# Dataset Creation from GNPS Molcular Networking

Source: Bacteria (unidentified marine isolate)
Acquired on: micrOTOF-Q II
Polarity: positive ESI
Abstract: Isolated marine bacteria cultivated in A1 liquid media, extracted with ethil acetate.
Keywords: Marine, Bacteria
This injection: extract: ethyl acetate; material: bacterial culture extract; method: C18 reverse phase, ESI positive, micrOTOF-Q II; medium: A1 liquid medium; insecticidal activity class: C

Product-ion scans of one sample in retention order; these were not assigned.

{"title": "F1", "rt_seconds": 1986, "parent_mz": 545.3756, "mz": [545.3780, 543.4213, 273.0862, 365.2836, 319.2462, 282.8161, 133.0498, 296.3315, 356.1666, 468.2726, 529.5408, 106.0743, 361.2390, 295.2621, 507.8889, 542.9717, 461.1389, 125.1254, 294.9435, 499.5817, 379.9299, 480.1178, 302.1902, 530.3722], "intensity": [100.0, 4.4, 0.9, 0.9, 0.9, 0.8, 0.8, 0.8, 0.7, 0.7, 0.7, 0.7, 0.7, 0.7, 0.7, 0.7, 0.7, 0.6, 0.6, 0.6, 0.6, 0.6, 0.6, 0.6]}

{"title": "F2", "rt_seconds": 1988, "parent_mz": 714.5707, "mz": [714.5711, 301.2705, 323.2066, 345.2930, 451.3552, 491.3910, 433.3604, 452.3639, 302.2832, 117.0849, 697.5513], "intensity": [100.0, 3.2, 2.0, 1.6, 1.6, 1.3, 1.0, 0.9, 0.9, 0.9, 0.6]}

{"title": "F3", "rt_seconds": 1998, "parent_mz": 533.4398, "mz": [530.4063, 531.4083, 489.3889, 108.0377, 113.1340, 95.0785, 164.0919, 284.1766, 102.1285, 531.6612, 400.2817, 274.7981, 444.8034, 349.8596, 493.3915, 365.0909, 378.3694, 469.3270, 383.2181, 492.4053, 340.3259, 486.8261, 278.2032, 408.3287, 489.1928, 519.1586, 287.1164, 329.3094], "intensity": [100.0, 74.8, 9.2, 8.7, 8.6, 8.1, 8.1, 8.1, 6.9, 6.9, 6.2, 5.9, 5.9, 5.5, 5.5, 5.4, 5.4, 4.9, 4.7, 4.5, 4.4, 4.4, 4.2, 4.0, 3.9, 3.9, 3.5, 3.0]}

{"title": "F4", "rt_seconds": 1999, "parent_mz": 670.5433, "mz": [670.5442, 301.2737, 302.2752, 407.3319, 447.3603, 279.1786, 117.0877, 448.3825, 111.1161, 389.3336, 303.2815, 257.2445, 505.3989, 133.0955, 390.2514, 654.5096, 506.4322, 459.2730], "intensity": [100.0, 14.4, 3.8, 2.8, 2.6, 1.6, 1.4, 1.1, 1.0, 0.9, 0.8, 0.8, 0.7, 0.6, 0.6, 0.6, 0.5, 0.5]}

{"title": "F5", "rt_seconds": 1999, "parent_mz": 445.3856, "mz": [443.3318, 429.3636, 109.0954, 125.1209, 411.3263, 443.4374, 442.4196, 133.0844, 112.1304, 98.1061, 151.1148, 427.2493, 357.3076, 382.3485, 411.4648, 429.0066, 443.0085, 97.0623, 373.7736, 442.1991, 409.3618], "intensity": [100.0, 77.7, 47.9, 47.9, 46.8, 45.7, 44.7, 43.6, 40.4, 38.3, 30.9, 30.9, 27.7, 26.6, 24.5, 24.5, 24.5, 18.1, 17.0, 17.0, 16.0]}

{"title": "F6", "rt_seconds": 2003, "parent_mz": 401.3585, "mz": [399.3306, 283.2578, 382.2874, 109.0873, 348.3077, 397.1777, 397.0327, 264.1053, 395.1178, 398.7784], "intensity": [100.0, 17.9, 12.8, 10.0, 9.3, 5.9, 5.5, 5.2, 3.4, 3.4]}

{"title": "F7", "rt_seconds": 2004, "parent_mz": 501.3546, "mz": [501.3547, 499.3871, 103.1308, 426.3273, 480.1179, 467.2578, 102.1186, 146.0592, 303.2396, 335.2450, 484.5327, 95.0677, 431.3508, 101.1092, 117.0963, 256.0555, 482.2863, 498.5969, 290.2601, 359.4043, 457.3561, 331.1951, 497.1600], "intensity": [100.0, 3.3, 1.3, 1.2, 1.2, 1.1, 1.1, 1.1, 1.1, 1.0, 1.0, 1.0, 0.9, 0.9, 0.9, 0.9, 0.9, 0.9, 0.8, 0.8, 0.6, 0.6, 0.6]}

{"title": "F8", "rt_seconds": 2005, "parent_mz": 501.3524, "mz": [501.3570, 499.3769, 354.2937, 130.1679, 105.0665, 270.1311, 179.8657, 417.4815, 428.3012, 456.1561, 457.3012, 476.8447, 472.3496, 467.3419, 140.8681, 294.9548, 324.0340, 498.4329], "intensity": [100.0, 3.2, 1.0, 1.0, 0.9, 0.9, 0.7, 0.7, 0.7, 0.7, 0.7, 0.7, 0.7, 0.6, 0.6, 0.6, 0.5, 0.5]}

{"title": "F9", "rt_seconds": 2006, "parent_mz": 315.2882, "mz": [313.2121, 288.7501, 67.9097, 100.9613], "intensity": [100.0, 50.0, 20.0, 17.1]}

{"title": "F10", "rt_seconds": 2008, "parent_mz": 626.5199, "mz": [626.5180, 301.2723, 364.3116, 345.3033, 403.3336, 521.1678, 363.3149, 624.5152, 343.3150, 415.2599, 111.1183, 315.2934, 415.4320, 544.5900, 610.4965, 99.0712, 422.3519, 103.9653, 117.0909, 131.1195, 279.1815, 284.2565, 421.3496, 623.5621, 303.3008, 361.7425, 464.4356, 281.1645], "intensity": [100.0, 11.7, 4.2, 4.2, 3.9, 3.9, 3.9, 3.9, 3.5, 3.0, 2.8, 2.6, 2.5, 2.5, 2.5, 2.3, 2.3, 2.2, 2.2, 2.2, 2.2, 2.1, 2.0, 2.0, 1.9, 1.9, 1.9, 1.9]}

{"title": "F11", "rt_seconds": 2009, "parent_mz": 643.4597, "mz": [623.4935, 315.2840, 269.2920, 624.4973, 402.7878, 376.2184, 640.5693, 641.4318, 134.0666, 348.2097, 99.0424, 328.1904, 268.2285, 531.7285, 459.2718, 575.4369, 473.3101, 413.3749, 464.3082, 627.4141, 477.2871, 284.2269, 319.2394, 403.3089, 641.7236, 507.3909, 557.2393, 641.1771], "intensity": [100.0, 96.4, 71.5, 63.1, 61.9, 58.3, 57.2, 56.0, 53.6, 53.6, 50.0, 50.0, 47.6, 47.6, 46.4, 46.4, 45.3, 44.0, 44.0, 42.8, 41.7, 40.5, 40.5, 40.5, 39.3, 38.1, 38.1, 38.1]}

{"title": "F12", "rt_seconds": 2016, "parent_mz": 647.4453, "mz": [647.4474, 645.4655, 644.4751, 258.1853, 301.7113, 117.0873, 343.1650, 273.2620, 421.2346, 613.4540, 257.1859, 291.2211, 565.3245, 563.4127, 278.2279, 308.2328, 325.2285, 474.2816, 190.9781, 393.2052, 320.2475, 353.2349, 434.2126, 522.4066, 281.1934, 379.1092, 633.4064, 296.1245], "intensity": [100.0, 17.4, 4.7, 3.6, 2.8, 2.6, 2.6, 2.3, 2.1, 2.1, 2.1, 2.1, 2.0, 1.9, 1.9, 1.9, 1.9, 1.8, 1.8, 1.8, 1.7, 1.7, 1.7, 1.7, 1.7, 1.7, 1.7, 1.6]}

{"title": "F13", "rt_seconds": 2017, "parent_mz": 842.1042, "mz": [621.4230, 390.2575, 515.3569, 317.1866, 117.0871, 433.2513, 581.5557, 346.7552, 287.1951, 329.3730, 563.3602, 277.7397, 301.1635, 353.7275, 561.4875, 787.4453, 368.2567, 389.2455, 397.2570, 601.3749, 394.7364, 735.4791, 291.1350, 311.3198, 375.2417, 453.1642, 830.6335, 321.7402], "intensity": [100.0, 64.2, 64.2, 63.1, 58.9, 58.9, 58.9, 57.9, 55.8, 55.8, 54.7, 52.6, 52.6, 52.6, 52.6, 50.5, 48.4, 48.4, 48.4, 48.4, 46.3, 46.3, 45.3, 44.2, 44.2, 44.2, 44.2, 42.1]}

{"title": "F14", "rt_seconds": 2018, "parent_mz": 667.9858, "mz": [311.2935, 301.2730, 312.3110, 273.1882, 505.3355, 447.3139, 448.2847, 621.4017, 389.2693, 622.4182, 465.3606, 117.0909, 446.2733, 619.4109, 523.4061, 291.2163, 121.0996, 407.3345, 109.1065, 487.3381, 564.3732, 95.0810, 665.5134, 289.2292, 309.2403, 320.2317, 561.3477, 563.3876], "intensity": [100.0, 85.3, 65.3, 52.1, 45.1, 37.3, 35.6, 34.4, 33.5, 33.0, 28.0, 27.8, 26.6, 26.0, 25.7, 25.1, 24.6, 24.3, 24.0, 24.0, 23.7, 22.6, 21.7, 19.9, 19.9, 19.1, 18.8, 18.5]}

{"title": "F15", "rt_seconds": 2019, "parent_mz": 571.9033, "mz": [371.2226, 569.4108, 130.1614, 411.2679, 475.9037, 484.3216, 333.2068, 446.1366, 102.1373, 108.0805, 292.2085, 157.1232, 273.2129, 526.2973, 551.5876, 117.0965, 427.3870, 556.4254, 568.3892, 278.2824, 311.2995, 353.3822, 527.3729, 97.0198, 302.2047, 307.2364, 465.3325, 506.3412], "intensity": [100.0, 38.1, 23.9, 21.5, 21.5, 20.2, 19.9, 17.8, 16.3, 16.3, 16.0, 14.8, 14.2, 13.9, 13.0, 12.4, 12.4, 12.1, 11.8, 11.5, 11.2, 11.2, 11.2, 10.9, 10.9, 10.9, 10.9, 10.9]}

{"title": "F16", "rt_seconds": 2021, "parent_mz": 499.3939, "mz": [499.3961, 497.4004, 325.1386, 425.3466, 496.4851, 338.3204, 181.1643, 496.3623, 328.0694, 469.3791, 121.0367, 378.0382, 496.9027, 465.3519, 341.3029, 437.2642, 389.2442, 283.2076, 367.3579, 335.3377, 424.0827, 342.2388, 282.8127, 460.1281, 496.6924, 260.1627, 271.7090, 457.1616], "intensity": [100.0, 5.8, 1.9, 1.9, 1.7, 1.5, 1.4, 1.3, 1.3, 1.3, 1.2, 1.1, 1.1, 1.0, 1.0, 1.0, 1.0, 0.9, 0.9, 0.9, 0.9, 0.8, 0.8, 0.8, 0.7, 0.7, 0.7, 0.6]}

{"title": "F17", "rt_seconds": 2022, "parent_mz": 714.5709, "mz": [714.5703, 309.2024, 712.5460, 711.6017, 330.3096, 329.3099, 607.4915, 536.8401, 296.1595, 335.7455, 324.2166, 697.5338, 424.8185, 331.8218, 547.3786, 701.5206, 265.1853, 311.1574, 320.7398, 381.2631, 404.2420, 444.3786, 617.4200, 304.1808, 313.3298, 349.2771, 369.2670, 155.0732], "intensity": [100.0, 5.0, 3.6, 2.8, 2.7, 2.4, 2.3, 2.3, 2.0, 2.0, 1.9, 1.9, 1.9, 1.8, 1.8, 1.8, 1.6, 1.6, 1.6, 1.6, 1.6, 1.6, 1.6, 1.5, 1.5, 1.5, 1.5, 1.5]}

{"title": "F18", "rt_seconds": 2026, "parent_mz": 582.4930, "mz": [582.4916, 301.2764, 302.2743, 359.3173, 319.2953, 371.2237, 267.1719, 580.4377, 317.2565, 331.2201, 580.6714, 579.6523, 299.3118, 315.2579, 349.2231, 565.4527, 508.4333, 563.3656, 296.1541, 309.7102, 130.1755, 325.2152, 377.7594, 392.2323, 475.2271, 330.8619, 550.4323, 346.9903], "intensity": [100.0, 56.7, 9.7, 9.1, 7.5, 5.5, 4.2, 4.1, 3.8, 3.7, 2.9, 2.9, 2.7, 2.7, 2.7, 2.5, 2.4, 2.4, 2.3, 2.3, 2.3, 2.2, 2.2, 2.2, 2.2, 2.1, 2.1, 2.1]}

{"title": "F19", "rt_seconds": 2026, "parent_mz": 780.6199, "mz": [780.6203, 255.2297, 107.0808, 386.7935, 447.3086, 585.5997, 359.2870, 299.2306, 393.3500, 439.2999, 256.2488, 292.7174, 307.7196, 99.0745, 314.7626, 324.2170, 343.2700, 375.1132, 367.4554, 378.2893, 429.3097, 693.4620, 705.7585, 747.6333, 419.2107, 755.5301, 367.7639, 655.3887], "intensity": [100.0, 19.3, 6.7, 6.2, 4.7, 4.0, 4.0, 3.6, 3.4, 3.4, 3.2, 3.0, 3.0, 2.9, 2.9, 2.8, 2.8, 2.7, 2.7, 2.7, 2.7, 2.7, 2.6, 2.6, 2.5, 2.5, 2.5, 2.5]}

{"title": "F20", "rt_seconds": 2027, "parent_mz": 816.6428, "mz": [816.6400, 802.5673, 314.2570, 801.5826, 346.7375, 541.3807, 287.1625, 306.7435, 277.7201, 395.2975, 133.0862, 313.7252, 794.4962, 285.7894, 463.8240, 410.3048, 278.2045, 475.3903, 545.3753, 328.7563, 572.4152, 492.3302, 784.5482, 117.0838, 294.2221, 694.5775, 736.4945, 284.1826], "intensity": [100.0, 21.9, 21.7, 18.8, 15.0, 14.8, 13.5, 13.5, 11.9, 11.9, 11.7, 11.7, 11.5, 11.1, 11.1, 10.8, 10.4, 10.2, 9.5, 9.3, 9.3, 9.1, 9.1, 8.9, 8.9, 8.6, 8.6, 8.4]}

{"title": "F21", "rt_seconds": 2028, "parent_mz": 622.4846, "mz": [622.4794, 301.2752, 577.4661, 403.3396, 619.4487, 620.4496, 339.3176, 345.3015, 363.3026, 257.2493, 355.1883, 371.2443, 327.1980, 421.3596, 133.0918, 299.2866, 286.1357, 479.4361, 301.0063, 595.4670, 101.0536, 139.0790, 298.1149, 310.0053, 575.3757, 576.4250, 286.2257, 413.3346], "intensity": [100.0, 73.7, 39.0, 36.2, 31.0, 29.5, 25.4, 17.1, 15.4, 15.2, 13.2, 13.2, 13.0, 12.4, 11.5, 11.3, 11.1, 11.1, 10.6, 10.6, 10.4, 10.4, 10.4, 10.4, 10.4, 10.2, 9.8, 9.8]}

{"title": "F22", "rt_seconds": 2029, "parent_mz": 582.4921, "mz": [582.4935, 301.2725, 302.2782, 359.3119, 417.3502, 319.2861, 360.3131, 131.1056, 117.0874, 418.3501, 257.2495, 97.0967, 377.3345], "intensity": [100.0, 58.8, 12.3, 10.7, 3.5, 2.9, 2.8, 2.4, 1.6, 1.5, 1.5, 1.3, 1.2]}

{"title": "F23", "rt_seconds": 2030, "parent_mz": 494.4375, "mz": [285.2796, 343.3197, 477.4160, 344.3233, 492.4186, 130.0348, 494.4358, 328.3009, 375.2094, 479.3839, 95.0832, 111.1118, 294.2032, 456.1519, 301.2693, 345.3288, 405.2111, 271.2095, 283.1716, 429.1178, 478.4331, 131.1023, 378.2087, 450.3801, 283.2483, 286.2753, 366.3787, 390.1779], "intensity": [100.0, 57.2, 18.5, 14.5, 13.4, 13.0, 12.8, 10.9, 10.1, 9.9, 9.8, 8.6, 8.2, 8.2, 8.0, 7.8, 7.8, 7.6, 7.6, 7.5, 7.3, 7.1, 7.1, 7.1, 6.9, 6.9, 6.7, 6.7]}

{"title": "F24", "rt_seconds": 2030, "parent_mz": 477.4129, "mz": [271.2564, 283.2750, 284.2702, 311.2855, 347.3023, 451.1693, 475.3661, 101.0552, 475.1107, 95.0809, 333.1575, 475.4858, 459.2934, 439.2802, 309.2821, 419.3446, 460.4153, 312.3356, 307.1794, 332.0858, 364.3436, 367.9798, 255.2269, 399.1479, 111.0787, 435.2819, 329.2961, 271.0955], "intensity": [100.0, 54.4, 52.8, 38.4, 33.6, 32.8, 32.8, 32.0, 32.0, 29.6, 28.8, 28.0, 26.4, 24.8, 24.0, 24.0, 24.0, 23.2, 21.6, 21.6, 21.6, 21.6, 20.8, 20.0, 19.2, 19.2, 18.4, 17.6]}

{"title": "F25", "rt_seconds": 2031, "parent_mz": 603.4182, "mz": [603.4227, 601.4558, 275.1364, 303.1338, 600.4662, 377.2751, 109.0985, 305.2383, 311.2968, 309.2121, 379.2725, 443.3441, 584.4308, 97.0571, 578.4923, 601.0505, 397.2494, 540.1749, 283.1792, 320.2839, 521.3770, 264.1278, 570.3622, 114.9771, 296.0401, 600.6108, 497.3908, 339.1298], "intensity": [100.0, 15.2, 4.2, 3.8, 3.0, 2.7, 1.8, 1.7, 1.7, 1.6, 1.6, 1.6, 1.5, 1.5, 1.4, 1.4, 1.3, 1.3, 1.3, 1.3, 1.2, 1.2, 1.2, 1.2, 1.2, 1.2, 1.1, 1.1]}

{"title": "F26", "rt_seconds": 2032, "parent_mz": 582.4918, "mz": [582.4936, 301.2731, 359.3144, 302.2757, 319.2800, 117.0862, 417.3578, 97.0982, 360.3242, 111.1161, 435.3677, 257.2483, 303.2782], "intensity": [100.0, 62.4, 14.7, 9.7, 4.0, 3.0, 2.8, 2.4, 2.3, 1.6, 1.5, 1.5, 1.5]}

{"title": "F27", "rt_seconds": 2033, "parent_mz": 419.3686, "mz": [341.2686, 277.2097, 101.0653, 278.2201, 117.0713, 376.1578, 136.0971, 113.1293, 141.1570, 319.0733, 387.2145, 350.2398, 417.2320, 97.1004, 352.4091, 302.1112, 342.2658, 406.3431, 317.3098, 321.0490, 361.7147, 105.9197, 358.1772, 358.9398, 363.6660, 257.9330], "intensity": [100.0, 25.1, 23.3, 20.0, 19.5, 19.5, 18.6, 17.7, 16.3, 16.3, 16.3, 15.8, 15.3, 14.9, 14.0, 13.5, 13.0, 9.8, 7.9, 7.0, 6.5, 6.0, 5.1, 5.1, 3.7, 2.8]}

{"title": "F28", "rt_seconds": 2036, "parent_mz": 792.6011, "mz": [130.1570, 131.1659, 663.4650, 621.6357, 325.2044, 664.5159, 321.2157, 367.7476, 680.4911, 707.5471, 369.2614, 299.0611, 373.2098, 497.3421, 296.3073, 384.2080, 688.6682, 498.3683, 665.4275, 345.2199, 532.3593, 759.5353, 479.3098, 469.3641, 518.3195, 311.3165, 328.0789, 385.0783], "intensity": [100.0, 16.5, 11.9, 6.4, 5.8, 5.6, 5.3, 4.7, 4.7, 4.7, 4.4, 4.2, 4.2, 4.2, 4.1, 4.0, 3.9, 3.8, 3.7, 3.6, 3.6, 3.6, 3.4, 3.3, 3.3, 3.2, 3.2, 3.2]}

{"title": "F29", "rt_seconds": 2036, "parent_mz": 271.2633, "mz": [90.9649, 69.4827, 49.1842], "intensity": [100.0, 82.9, 37.1]}

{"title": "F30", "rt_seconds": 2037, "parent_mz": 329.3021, "mz": [264.0084, 206.0013, 327.1225, 314.7856, 326.8121], "intensity": [100.0, 80.0, 62.8, 48.6, 34.3]}
